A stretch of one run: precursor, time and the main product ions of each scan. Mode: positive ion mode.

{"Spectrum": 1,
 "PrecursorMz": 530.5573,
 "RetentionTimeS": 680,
 "data": [[226.9496,100],[158.9639,54],[528.5530,40],[527.5488,36],[483.8103,26],[363.9264,23],[528.4696,22],[120.9817,21],[184.8896,20],[463.3265,20]]}

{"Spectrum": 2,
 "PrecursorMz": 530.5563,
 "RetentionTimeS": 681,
 "data": [[226.9973,100],[528.6520,99],[158.9950,55],[135.0809,24],[218.7958,22],[527.6517,22],[510.4145,22],[233.1554,21],[397.1846,21],[447.8599,21]]}

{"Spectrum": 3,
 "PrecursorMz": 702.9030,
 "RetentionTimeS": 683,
 "data": [[430.9985,100],[226.9952,75],[566.9966,39],[362.9977,35],[498.9983,28],[699.1224,17],[432.0021,17],[158.9950,16],[634.9960,15],[494.6848,12]]}

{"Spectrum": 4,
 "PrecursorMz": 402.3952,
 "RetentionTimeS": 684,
 "data": [[132.0824,100],[151.0921,84],[150.0931,78],[286.0817,78],[200.8636,61],[133.0849,59],[283.2598,55],[255.0640,54],[167.0612,52],[198.9530,45]]}

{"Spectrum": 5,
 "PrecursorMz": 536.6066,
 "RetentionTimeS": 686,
 "data": [[264.9265,100],[469.3228,86],[534.4005,84],[534.5565,82],[533.5717,77],[254.2938,69],[284.2893,69],[534.8436,67],[430.8656,64],[361.7042,57]]}

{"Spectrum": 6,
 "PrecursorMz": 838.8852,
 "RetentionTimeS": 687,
 "data": [[226.9525,100],[702.8637,26],[566.8906,22],[362.9268,20],[634.8661,20],[498.9021,17],[430.9120,14],[158.9615,13],[770.8515,9],[282.2810,8]]}

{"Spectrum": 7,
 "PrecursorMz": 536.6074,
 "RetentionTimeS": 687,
 "data": [[469.3286,100],[269.3031,94],[513.0146,89],[492.5414,86],[517.5548,80],[371.1535,79],[254.2840,77],[367.1028,76],[207.1027,73],[285.3019,73]]}

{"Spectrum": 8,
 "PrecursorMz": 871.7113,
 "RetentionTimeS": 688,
 "data": [[226.9494,100],[566.8918,93],[769.5541,81],[430.9105,74],[291.1945,72],[657.4667,67],[771.5665,54],[461.2531,48],[494.5619,47],[586.4525,46]]}

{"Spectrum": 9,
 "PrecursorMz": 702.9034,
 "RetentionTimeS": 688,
 "data": [[226.9501,100],[430.9155,92],[362.9284,40],[345.1657,37],[158.9628,35],[699.4944,32],[701.3976,32],[498.9023,27],[698.9796,24],[136.0554,13]]}

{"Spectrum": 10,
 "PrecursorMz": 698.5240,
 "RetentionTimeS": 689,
 "data": [[226.9516,100],[430.9121,36],[566.8854,34],[696.6484,24],[158.9644,22],[362.9301,20],[588.4771,20],[634.8685,19],[141.8852,16],[592.8073,16]]}

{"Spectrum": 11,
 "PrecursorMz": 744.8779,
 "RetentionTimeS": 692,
 "data": [[709.3831,100],[226.9501,17],[200.9577,12],[693.3425,12],[494.5576,12],[566.9028,10],[710.3838,9],[472.8516,9],[286.8073,9],[653.3175,8]]}

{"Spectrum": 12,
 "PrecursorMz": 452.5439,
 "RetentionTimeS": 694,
 "data": [[385.2361,100],[385.1820,96],[261.0217,82],[216.9260,73],[354.0513,70],[242.2875,65],[449.7791,64],[175.0442,61],[226.9464,61],[257.2372,61]]}

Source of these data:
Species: Cyanobacteria
Instrument: maXis
Preparation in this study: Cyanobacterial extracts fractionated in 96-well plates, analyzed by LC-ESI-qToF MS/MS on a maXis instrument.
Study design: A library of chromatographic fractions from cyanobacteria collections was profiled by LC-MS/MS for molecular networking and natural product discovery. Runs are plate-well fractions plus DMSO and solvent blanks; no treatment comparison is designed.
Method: LC-ESI-qToF MS/MS, maXis
Data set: Cyanobacteria
